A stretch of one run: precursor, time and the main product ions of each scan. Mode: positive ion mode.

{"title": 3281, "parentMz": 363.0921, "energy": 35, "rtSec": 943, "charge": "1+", "mz": [109.0765, 115.0470, 127.1604, 213.0146, 230.9614, 249.0694, 301.1804, 326.9598, 345.0472, 353.9303], "intensity": [9, 77, 16, 21, 85, 5, 7, 100, 52, 7]}

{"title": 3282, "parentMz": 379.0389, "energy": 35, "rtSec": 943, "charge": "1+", "mz": [310.0513, 310.9642], "intensity": [34, 100]}

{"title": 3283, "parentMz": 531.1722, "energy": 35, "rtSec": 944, "mz": [177.0854, 293.2491, 321.1334, 339.1763, 368.4490, 369.1681, 512.3886, 513.1868], "intensity": [100, 7, 8, 24, 6, 12, 6, 6]}

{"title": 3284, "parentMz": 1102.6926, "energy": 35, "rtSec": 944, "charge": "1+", "mz": [339.1270, 372.3066, 485.4223, 486.4041, 607.1604, 608.3195, 647.2389, 648.2278, 665.2587, 666.2338, 731.0419, 746.4109, 892.6919, 893.3920, 971.3463, 989.4509, 1044.4250, 1084.5671], "intensity": [9, 5, 17, 19, 6, 6, 13, 28, 59, 100, 5, 5, 6, 5, 5, 6, 20, 38]}

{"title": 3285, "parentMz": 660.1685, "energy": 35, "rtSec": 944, "mz": [207.0086, 236.1248, 264.1710, 297.0467, 339.1316, 393.0894, 428.0435, 468.1353, 513.1310, 531.0842, 585.1316, 642.0865, 643.2159], "intensity": [9, 7, 100, 4, 11, 37, 5, 23, 6, 49, 55, 9, 6]}

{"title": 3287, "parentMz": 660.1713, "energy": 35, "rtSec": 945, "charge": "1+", "mz": [207.1263, 236.0916, 264.1084, 297.1200, 339.0004, 365.1703, 393.0695, 428.1129, 468.0719, 513.0833, 531.0477, 585.1316, 642.0430, 643.2307], "intensity": [9, 9, 100, 6, 10, 5, 33, 5, 19, 6, 48, 58, 8, 5]}

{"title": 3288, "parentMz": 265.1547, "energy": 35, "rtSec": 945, "mz": [114.1391, 152.0595, 177.0659, 206.1496, 248.1243], "intensity": [14, 8, 86, 20, 100]}

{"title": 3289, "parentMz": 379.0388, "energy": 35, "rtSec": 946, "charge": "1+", "mz": [310.1399, 311.0085], "intensity": [42, 100]}

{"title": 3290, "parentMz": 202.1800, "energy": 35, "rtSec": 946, "mz": [184.1846], "intensity": [100]}

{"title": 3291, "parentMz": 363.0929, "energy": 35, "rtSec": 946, "mz": [127.0471, 132.9615, 145.0746, 165.1152, 189.0665, 213.0226, 228.9814, 230.9699, 275.1945, 282.1555, 283.2717, 299.1213, 307.2333, 308.7481, 314.3874, 317.0686, 326.3206, 327.0645, 334.2754, 344.4182, 345.1609, 354.3209], "intensity": [25, 8, 18, 11, 8, 9, 17, 75, 20, 11, 8, 19, 14, 54, 12, 15, 62, 94, 16, 100, 50, 10]}

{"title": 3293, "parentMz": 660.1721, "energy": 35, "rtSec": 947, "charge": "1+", "mz": [207.0220, 236.0590, 264.0817, 297.2102, 338.9155, 347.1400, 393.0857, 428.0275, 468.0748, 513.0706, 531.0060, 585.0757, 642.1072, 643.2918], "intensity": [8, 8, 100, 6, 12, 4, 32, 5, 19, 5, 54, 56, 7, 5]}

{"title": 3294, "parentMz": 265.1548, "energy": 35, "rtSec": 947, "mz": [114.1013, 152.1367, 177.0626, 206.2209, 248.2082], "intensity": [13, 7, 75, 19, 100]}

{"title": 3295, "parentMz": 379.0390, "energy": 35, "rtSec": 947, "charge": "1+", "mz": [309.9793, 310.9877], "intensity": [31, 100]}

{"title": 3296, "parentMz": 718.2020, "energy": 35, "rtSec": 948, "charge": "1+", "mz": [339.1896, 381.1311, 405.1655, 423.2109, 429.0327, 440.9761, 447.1439, 459.0293, 477.0051, 483.0598, 507.1156, 513.0367, 525.1361, 543.1516, 561.0712, 578.9744, 596.9464, 597.9471], "intensity": [10, 5, 5, 8, 8, 17, 14, 87, 21, 21, 5, 11, 43, 29, 100, 58, 92, 6]}

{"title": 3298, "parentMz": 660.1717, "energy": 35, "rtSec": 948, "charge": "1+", "mz": [207.0252, 236.0536, 264.0373, 297.1553, 339.0839, 347.1295, 364.9551, 393.0284, 427.9187, 468.1190, 512.9970, 531.0443, 585.2382, 642.0126, 643.1041], "intensity": [8, 12, 100, 6, 14, 6, 4, 43, 6, 28, 5, 45, 55, 8, 5]}

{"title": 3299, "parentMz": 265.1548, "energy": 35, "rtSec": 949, "mz": [114.1492, 115.0970, 152.1870, 177.1726, 206.1068, 248.1415], "intensity": [15, 9, 9, 84, 19, 100]}

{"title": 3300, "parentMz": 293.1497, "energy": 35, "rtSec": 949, "mz": [129.0873, 130.1274, 147.1689, 230.0251, 247.0278, 275.1521], "intensity": [13, 9, 100, 56, 14, 21]}

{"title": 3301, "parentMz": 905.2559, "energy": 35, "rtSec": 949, "mz": [303.2299, 308.0577, 309.0326, 315.2322, 327.2535, 345.1391, 399.1639, 435.1548, 449.0621, 465.1150, 579.9775, 580.8633, 597.0473, 610.9914, 626.6237, 627.2480, 742.1729, 742.9883, 758.9872, 772.8627, 863.6227, 894.3954], "intensity": [55, 18, 8, 7, 12, 40, 8, 70, 14, 100, 12, 9, 42, 25, 11, 8, 45, 35, 16, 55, 11, 8]}

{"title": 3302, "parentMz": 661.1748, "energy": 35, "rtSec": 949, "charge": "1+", "mz": [207.0951, 208.1772, 236.0127, 237.1434, 264.0549, 265.0320, 274.2164, 297.3664, 339.0026, 340.0678, 393.0157, 394.0590, 429.1172, 468.1174, 469.1244, 514.0565, 531.2767, 532.1790, 585.2377, 586.1601, 643.1110, 644.0789], "intensity": [9, 9, 10, 9, 100, 84, 5, 6, 9, 14, 31, 48, 8, 12, 23, 10, 24, 72, 15, 91, 15, 7]}

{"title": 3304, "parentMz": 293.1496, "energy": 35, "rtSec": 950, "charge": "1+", "mz": [129.1659, 130.1270, 147.0845, 230.0255, 247.1078, 257.1463, 275.2110], "intensity": [12, 8, 100, 54, 15, 4, 25]}

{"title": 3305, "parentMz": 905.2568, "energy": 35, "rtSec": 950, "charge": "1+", "mz": [303.1730, 308.1053, 315.2191, 345.1868, 381.2185, 399.1127, 435.1971, 465.0671, 477.1552, 489.0546, 561.0776, 581.2847, 596.7920, 597.5059, 611.0112, 626.9900, 705.3414, 742.1746, 743.0860, 758.8749, 772.9155, 894.0656], "intensity": [42, 5, 12, 29, 5, 10, 69, 100, 7, 6, 5, 5, 37, 9, 28, 30, 5, 9, 19, 23, 32, 18]}

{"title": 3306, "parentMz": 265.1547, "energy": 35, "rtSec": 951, "mz": [114.0902, 152.1743, 177.0909, 206.1129, 248.1389], "intensity": [11, 8, 79, 20, 100]}

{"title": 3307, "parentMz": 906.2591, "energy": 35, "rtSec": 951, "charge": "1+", "mz": [303.0049, 307.9767, 316.0776, 345.1429, 345.9113, 380.8616, 399.0424, 435.0447, 436.1553, 466.0947, 489.9839, 492.2197, 598.0062, 626.9280, 635.9672, 728.6355, 744.1627, 760.1232, 774.0709, 862.0942, 888.4730, 889.2687], "intensity": [22, 15, 24, 30, 14, 13, 12, 100, 58, 15, 17, 20, 19, 11, 12, 9, 17, 14, 14, 12, 10, 10]}

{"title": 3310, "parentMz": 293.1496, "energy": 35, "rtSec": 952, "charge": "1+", "mz": [126.0970, 129.1646, 130.1038, 147.0846, 230.0338, 247.1055, 257.1498, 275.0937], "intensity": [4, 12, 8, 100, 58, 12, 4, 19]}

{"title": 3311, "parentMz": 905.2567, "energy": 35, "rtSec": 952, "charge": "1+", "mz": [303.0992, 308.0994, 345.1228, 399.2180, 435.0470, 449.1258, 465.0424, 506.8385, 563.1121, 579.1516, 580.9263, 596.9879, 610.8333, 626.9164, 742.4592, 743.0905, 759.0237, 772.8897, 862.1907, 867.1787, 874.1847, 891.3845], "intensity": [70, 7, 35, 11, 100, 13, 98, 8, 7, 9, 10, 48, 20, 29, 9, 11, 32, 55, 9, 7, 7, 9]}

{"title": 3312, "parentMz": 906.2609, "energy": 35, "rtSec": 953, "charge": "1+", "mz": [303.1886, 309.9878, 399.3093, 430.1478, 434.9397, 436.2065, 465.1473, 477.9521, 525.3666, 576.0999, 581.9965, 597.7364, 604.0587, 609.2188, 612.1393, 628.0352, 710.0502, 759.8582, 774.3515, 816.2750, 846.4097, 889.6404], "intensity": [42, 17, 14, 31, 20, 100, 12, 11, 15, 12, 30, 22, 21, 13, 15, 25, 13, 36, 16, 14, 15, 20]}

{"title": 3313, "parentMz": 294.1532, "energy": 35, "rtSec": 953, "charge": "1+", "mz": [130.1571, 131.1347, 147.1057, 148.0773, 173.1671, 230.1100, 231.0543, 247.0954, 248.1135, 249.0586, 258.1006, 275.1508, 276.1476], "intensity": [16, 4, 100, 80, 7, 26, 68, 7, 19, 29, 6, 11, 33]}

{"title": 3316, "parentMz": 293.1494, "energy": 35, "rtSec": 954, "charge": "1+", "mz": [126.1544, 129.1076, 130.1648, 147.0839, 229.9857, 247.0125, 275.1346], "intensity": [4, 13, 9, 100, 57, 15, 23]}

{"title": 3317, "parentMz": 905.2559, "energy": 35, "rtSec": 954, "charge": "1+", "mz": [303.1599, 308.0590, 345.1575, 417.0533, 435.1469, 459.1296, 465.0872, 489.1200, 544.1292, 561.0977, 579.0706, 581.1729, 596.9267, 610.9770, 627.0135, 742.0274, 743.1173, 758.8412, 772.7490, 783.3713, 886.0117, 887.2917], "intensity": [73, 17, 19, 5, 39, 6, 100, 5, 5, 8, 6, 9, 18, 13, 31, 6, 15, 8, 40, 5, 9, 6]}

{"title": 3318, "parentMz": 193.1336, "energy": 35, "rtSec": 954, "mz": [176.1416], "intensity": [100]}

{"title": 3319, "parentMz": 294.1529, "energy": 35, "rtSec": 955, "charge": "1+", "mz": [126.1662, 129.0977, 130.1679, 147.0916, 148.0584, 173.1275, 230.2302, 231.1833, 247.0948, 248.1072, 249.1623, 258.2159, 275.1662, 276.1164], "intensity": [4, 15, 18, 100, 75, 5, 33, 65, 7, 20, 23, 5, 11, 35]}

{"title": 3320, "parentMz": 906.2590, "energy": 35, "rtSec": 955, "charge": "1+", "mz": [303.1662, 304.0164, 309.0485, 309.9521, 316.2112, 345.0539, 397.2443, 435.2504, 436.0705, 446.7155, 465.1591, 465.9995, 544.0631, 580.8554, 598.2545, 744.0996, 760.1362, 768.2585, 773.2629, 774.1406, 870.0185, 887.9893], "intensity": [35, 79, 40, 41, 30, 58, 29, 43, 100, 20, 100, 42, 31, 47, 36, 27, 23, 31, 46, 25, 28, 67]}

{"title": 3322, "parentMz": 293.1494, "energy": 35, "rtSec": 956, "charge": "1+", "mz": [129.1093, 130.0783, 147.0738, 173.0918, 230.0277, 247.0520, 275.0746], "intensity": [14, 8, 100, 5, 50, 14, 22]}

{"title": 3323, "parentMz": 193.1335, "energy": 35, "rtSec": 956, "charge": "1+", "mz": [176.1302], "intensity": [100]}

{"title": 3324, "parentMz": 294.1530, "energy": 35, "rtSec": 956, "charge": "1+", "mz": [126.1501, 129.1241, 130.1562, 131.0751, 147.1022, 148.1858, 173.2154, 230.2492, 231.1162, 247.2839, 248.1645, 249.1332, 258.0968, 275.2313, 276.1556], "intensity": [5, 16, 23, 6, 100, 85, 4, 25, 72, 7, 25, 38, 5, 10, 42]}

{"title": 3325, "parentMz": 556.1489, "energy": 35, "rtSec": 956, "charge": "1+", "mz": [297.1673, 339.0800, 399.0770, 417.0553, 435.0257], "intensity": [5, 4, 5, 12, 100]}

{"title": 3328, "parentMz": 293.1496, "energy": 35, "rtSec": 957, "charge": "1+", "mz": [129.1126, 130.1621, 147.1568, 173.1774, 230.0425, 247.0905, 275.1488], "intensity": [11, 8, 100, 5, 53, 12, 19]}

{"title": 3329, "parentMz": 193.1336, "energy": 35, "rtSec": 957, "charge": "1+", "mz": [176.1148], "intensity": [100]}

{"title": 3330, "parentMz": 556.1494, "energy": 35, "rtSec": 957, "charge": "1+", "mz": [297.0923, 339.1646, 399.0397, 417.0414, 435.0294], "intensity": [6, 4, 5, 12, 100]}

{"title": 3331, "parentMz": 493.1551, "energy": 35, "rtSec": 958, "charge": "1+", "mz": [355.0994, 373.0729, 379.1180, 409.0003, 421.1432, 439.0305, 457.0750, 475.0186], "intensity": [21, 6, 8, 8, 16, 16, 100, 84]}

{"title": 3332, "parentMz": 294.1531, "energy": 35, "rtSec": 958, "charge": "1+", "mz": [126.1635, 147.0796, 148.1514, 173.1717, 230.0398, 231.1302, 247.1170, 248.1506, 249.1659, 258.2061, 275.1470, 276.1459, 277.1686], "intensity": [4, 100, 81, 8, 23, 68, 8, 22, 64, 6, 10, 36, 4]}

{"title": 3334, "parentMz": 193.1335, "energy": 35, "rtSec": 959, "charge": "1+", "mz": [176.1441], "intensity": [100]}

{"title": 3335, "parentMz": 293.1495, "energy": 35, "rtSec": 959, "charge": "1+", "mz": [130.1261, 147.1360, 173.1841, 230.0485, 247.0761, 257.2415, 275.0977], "intensity": [9, 100, 4, 54, 12, 4, 25]}

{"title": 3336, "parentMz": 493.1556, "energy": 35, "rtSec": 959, "mz": [355.0302, 372.9871, 379.1404, 409.0767, 421.0691, 439.1174, 457.0822, 474.9665], "intensity": [19, 7, 10, 7, 13, 16, 100, 82]}

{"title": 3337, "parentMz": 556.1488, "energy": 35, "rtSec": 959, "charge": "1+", "mz": [297.0836, 339.2143, 399.0519, 417.0663, 435.0224], "intensity": [7, 4, 5, 13, 100]}

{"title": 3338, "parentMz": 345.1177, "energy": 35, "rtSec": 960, "mz": [136.0554, 143.1651, 175.1461, 183.1634, 207.1664, 214.1901, 240.2312, 243.2567, 260.9196, 264.0841, 270.0764, 271.3280, 277.1134, 299.0461, 301.8536, 304.7701, 309.8234, 318.3167, 320.1715, 324.3615, 327.1520, 336.3509], "intensity": [7, 13, 7, 59, 100, 8, 10, 10, 9, 10, 12, 47, 27, 18, 8, 80, 14, 16, 7, 10, 100, 71]}

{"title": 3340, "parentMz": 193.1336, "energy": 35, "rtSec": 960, "mz": [176.1470], "intensity": [100]}

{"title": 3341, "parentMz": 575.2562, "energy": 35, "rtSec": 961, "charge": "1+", "mz": [381.2311, 395.2024, 399.1151, 402.9028, 407.2341, 428.1329, 456.4656, 460.1978, 470.4316, 482.4213, 499.0358, 502.3110, 508.8861, 530.0974, 533.7133, 538.9369, 543.4737, 553.3614, 556.6932, 557.2979, 561.7665, 562.6680], "intensity": [24, 52, 100, 38, 37, 26, 27, 26, 34, 66, 43, 44, 56, 47, 36, 34, 52, 33, 26, 54, 62, 78]}

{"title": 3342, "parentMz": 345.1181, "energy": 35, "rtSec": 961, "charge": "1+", "mz": [143.0476, 183.0157, 189.2201, 199.1976, 200.8734, 207.1426, 209.1935, 217.1347, 264.0361, 271.2997, 276.0414, 277.1280, 298.9386, 300.2574, 301.3608, 309.6744, 317.1511, 327.1763, 329.0544, 332.7921, 335.8384, 336.7461], "intensity": [19, 32, 41, 8, 12, 100, 9, 16, 22, 33, 22, 30, 8, 13, 27, 21, 15, 54, 9, 8, 87, 26]}

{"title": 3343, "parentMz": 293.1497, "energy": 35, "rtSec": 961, "mz": [129.1126, 130.1562, 147.0571, 173.1678, 230.0434, 247.0945, 257.2515, 275.0901], "intensity": [11, 8, 100, 4, 58, 16, 4, 24]}

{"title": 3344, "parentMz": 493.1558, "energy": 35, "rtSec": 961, "mz": [331.1095, 355.1210, 372.9426, 378.9503, 380.7012, 409.0439, 421.1421, 439.1684, 457.0394, 474.9937], "intensity": [5, 22, 9, 6, 4, 10, 16, 24, 100, 83]}

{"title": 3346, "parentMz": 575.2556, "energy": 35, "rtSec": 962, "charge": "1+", "mz": [200.0428, 363.4268, 395.2917, 398.9099, 407.2111, 413.1348, 431.2786, 450.0002, 484.7499, 492.4865, 493.5873, 494.9208, 498.0587, 500.2511, 508.8820, 510.3134, 531.4684, 537.9932, 557.3102, 562.6832, 563.2861, 565.9670], "intensity": [21, 27, 16, 37, 100, 30, 14, 22, 18, 24, 17, 19, 19, 67, 14, 18, 39, 24, 88, 32, 20, 42]}

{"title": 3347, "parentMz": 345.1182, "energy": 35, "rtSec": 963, "mz": [113.0610, 133.1767, 183.1587, 189.0902, 207.1148, 256.2118, 263.1833, 264.1749, 270.3284, 271.2836, 276.1132, 277.0892, 299.1943, 309.1531, 311.7726, 315.3228, 320.7653, 322.7542, 327.2997, 329.2971, 333.8868, 335.8497], "intensity": [8, 7, 43, 19, 100, 7, 8, 9, 61, 9, 13, 21, 8, 5, 6, 6, 10, 8, 71, 9, 6, 49]}

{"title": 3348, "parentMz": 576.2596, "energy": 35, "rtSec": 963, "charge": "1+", "mz": [246.1958, 286.2751, 293.9483, 301.1971, 315.9989, 349.3469, 374.2559, 385.2247, 391.1561, 413.3922, 418.9974, 470.9761, 483.0350, 487.1578, 497.1011, 500.5184, 537.7183, 558.0161, 558.9641, 564.0238, 566.9333, 568.4290], "intensity": [17, 48, 32, 36, 24, 43, 17, 36, 100, 18, 20, 64, 19, 20, 35, 18, 20, 33, 57, 92, 64, 16]}

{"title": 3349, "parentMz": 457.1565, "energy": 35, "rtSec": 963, "mz": [229.1727, 259.2437, 311.2038, 325.0814, 336.3367, 350.0842, 371.0384, 379.3465, 381.3184, 383.1113, 387.6536, 395.1997, 397.1394, 400.2536, 409.0297, 421.2351, 423.0172, 430.8071, 439.0842, 440.2862, 447.6559, 451.2023], "intensity": [62, 21, 29, 25, 25, 32, 22, 18, 21, 24, 21, 29, 37, 60, 37, 32, 29, 19, 100, 77, 74, 20]}

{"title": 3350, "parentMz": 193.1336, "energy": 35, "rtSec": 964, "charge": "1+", "mz": [176.1292], "intensity": [100]}

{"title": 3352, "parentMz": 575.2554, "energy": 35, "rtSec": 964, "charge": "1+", "mz": [200.1656, 228.0640, 363.1865, 363.7889, 373.1522, 407.2565, 413.1079, 430.9846, 438.7899, 441.9900, 461.2446, 461.9408, 467.8868, 500.0234, 521.2357, 529.4977, 531.2952, 557.1965, 560.1223, 563.0413, 565.7381, 566.4717], "intensity": [18, 23, 55, 19, 23, 90, 19, 28, 17, 29, 30, 19, 35, 21, 24, 55, 25, 100, 44, 20, 93, 68]}

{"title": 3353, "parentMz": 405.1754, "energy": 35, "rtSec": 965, "mz": [166.1747, 217.1262, 256.9965, 259.2091, 279.7647, 285.0706, 306.2972, 314.9785, 315.9486, 323.9842, 327.8406, 340.0854, 345.3197, 349.8212, 359.1039, 369.4300, 380.7240, 381.7081, 387.0646, 387.7597, 394.1010, 396.7357], "intensity": [6, 7, 15, 5, 31, 5, 7, 26, 13, 51, 11, 26, 7, 5, 10, 11, 12, 42, 100, 26, 8, 28]}

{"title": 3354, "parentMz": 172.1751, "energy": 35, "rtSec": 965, "mz": [74.9660, 90.0128, 131.0427, 154.1314, 165.1504, 165.8356], "intensity": [51, 17, 31, 100, 67, 38]}

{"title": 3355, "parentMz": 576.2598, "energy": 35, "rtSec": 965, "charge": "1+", "mz": [246.9747, 286.0646, 289.1230, 378.9905, 391.0811, 414.3020, 415.1454, 426.2506, 443.2294, 461.8705, 480.2609, 504.1230, 518.7925, 526.5876, 533.1112, 547.2930, 557.9472, 559.0217, 564.4466, 565.0725, 566.8520, 567.7827], "intensity": [51, 68, 25, 38, 57, 100, 31, 100, 47, 35, 43, 34, 42, 55, 52, 37, 26, 46, 89, 49, 96, 40]}

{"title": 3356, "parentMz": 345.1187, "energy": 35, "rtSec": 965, "mz": [112.1417, 183.2181, 189.0345, 197.2412, 198.2446, 203.2574, 204.2241, 207.1277, 224.2565, 254.9379, 256.0942, 270.1337, 271.3040, 327.3992, 336.0820], "intensity": [19, 14, 6, 6, 16, 8, 10, 31, 6, 6, 39, 100, 10, 35, 7]}

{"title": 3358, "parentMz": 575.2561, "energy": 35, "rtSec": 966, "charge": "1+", "mz": [200.1632, 211.1232, 267.0231, 316.2407, 324.9417, 326.9382, 341.3201, 352.8126, 407.2881, 437.9406, 460.3932, 461.4326, 462.1642, 500.1419, 514.0937, 546.0532, 554.3048, 557.0408, 557.7518, 563.4163, 564.2891, 565.9226], "intensity": [13, 13, 14, 19, 25, 20, 13, 16, 32, 13, 15, 23, 12, 14, 17, 13, 20, 84, 17, 14, 22, 100]}

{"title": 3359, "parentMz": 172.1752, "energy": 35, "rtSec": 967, "mz": [97.1203, 123.1120, 154.1637, 165.8486], "intensity": [6, 100, 5, 4]}

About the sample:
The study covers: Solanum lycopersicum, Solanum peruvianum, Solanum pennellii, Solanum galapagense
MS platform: LTQ-FT (Thermo Fisher Scientific)
Sample: organism: Solanum galapagense; cultivar: LA1408; tissue: fruit
Dataset: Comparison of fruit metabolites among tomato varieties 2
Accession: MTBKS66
